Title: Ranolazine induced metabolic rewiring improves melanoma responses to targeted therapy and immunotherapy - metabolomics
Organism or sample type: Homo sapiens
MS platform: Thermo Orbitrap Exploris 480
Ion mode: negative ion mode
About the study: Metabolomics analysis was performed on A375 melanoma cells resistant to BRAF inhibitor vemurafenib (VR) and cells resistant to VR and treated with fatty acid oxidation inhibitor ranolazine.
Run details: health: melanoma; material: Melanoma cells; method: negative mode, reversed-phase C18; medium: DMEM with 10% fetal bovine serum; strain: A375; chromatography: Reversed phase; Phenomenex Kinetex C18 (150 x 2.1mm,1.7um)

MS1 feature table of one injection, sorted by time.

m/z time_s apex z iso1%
669.298 151 7.8e4 - -
273.098 151 7.5e4 - -
688.582 151 7.4e4 - -
291.200 151 7.3e4 - -
512.290 151 7.0e4 - -
221.082 151 7.0e4 - -
160.911 151 6.8e4 - -
495.318 151 6.4e4 - -
243.160 151 6.1e4 - -
330.292 151 6.0e4 - -
95.504 151 6.0e4 - -
393.312 151 5.7e4 - -
680.549 151 5.2e4 - -
269.249 151 4.9e4 - -
227.401 151 2.4e5 - -
214.189 151 1.5e5 - -
487.419 151 6.8e4 - -
736.530 151 5.5e4 - -
129.976 151 5.2e4 - -
513.356 152 6.0e4 - -
217.108 152 5.6e4 - -
614.563 152 7.5e4 - -
155.002 152 2.7e5 - -
631.513 152 1.6e5 1 54
247.119 152 1.1e5 - -
173.082 152 6.1e4 - -
372.294 153 4.8e4 - -
437.291 153 7.4e5 1 28
413.246 153 4.9e5 1 27
239.060 153 4.8e5 - -
87.009 153 4.0e5 - -
564.344 153 3.6e5 1 45
614.358 153 3.2e5 1 49
429.213 153 2.2e5 - -
585.529 153 2.0e5 - -
423.275 153 1.8e5 - -
589.336 153 1.8e5 - -
223.028 153 1.5e5 - -
313.079 153 1.2e5 - -
165.041 153 1.1e5 - -
790.553 153 9.5e4 - -
819.518 153 8.6e4 - -
229.108 153 7.8e4 - -
481.302 153 7.2e4 - -
513.365 153 7.2e4 - -
654.462 153 6.3e4 - -
119.035 153 6.2e4 - -
240.059 153 5.5e4 - -
341.270 153 5.1e4 - -
128.010 153 7.2e5 - -
722.513 153 6.2e5 - -
445.239 153 6.0e5 - -
401.164 153 5.8e5 - -
441.263 153 3.2e5 - -
397.254 153 2.6e5 1 23
790.538 153 2.2e5 - -
613.560 153 1.8e5 - -
114.020 153 1.3e5 - -
443.260 153 1.2e5 - -
122.976 153 1.2e5 - -
596.348 153 1.1e5 - -
90.315 153 9.5e4 - -
705.472 153 8.6e4 - -
677.449 153 8.5e4 - -
597.368 153 8.3e4 - -
824.550 153 8.2e4 - -
287.114 153 8.1e4 - -
744.491 153 7.8e4 - -
311.259 153 7.7e4 - -
168.034 153 6.7e4 - -
729.527 153 5.7e4 - -
160.937 153 5.6e4 - -
515.432 154 2.7e5 1 22
194.049 154 2.2e5 - -
285.244 154 1.7e5 - -
85.030 154 7.3e4 - -
411.348 154 7.2e4 - -
894.206 154 6.9e4 1 91
744.546 154 6.9e4 - -
259.119 154 6.5e4 - -
201.113 154 6.1e4 - -
786.508 154 5.5e4 - -
116.035 154 5.0e4 - -
543.481 154 5.7e5 - -
227.399 154 3.3e5 - -
627.539 154 1.6e5 1 35
463.306 154 1.3e5 - -
557.479 154 7.8e4 - -
233.103 154 6.5e4 - -
590.339 154 6.3e4 - -
585.511 154 5.9e4 - -
383.317 154 1.2e5 - -
823.550 154 1.2e5 - -
843.539 154 7.3e4 - -
115.051 154 6.4e4 - -
367.244 154 6.4e4 - -
585.362 154 5.7e4 - -
315.254 154 5.2e4 - -
145.052 154 6.5e5 - -
65.015 154 4.3e5 - -
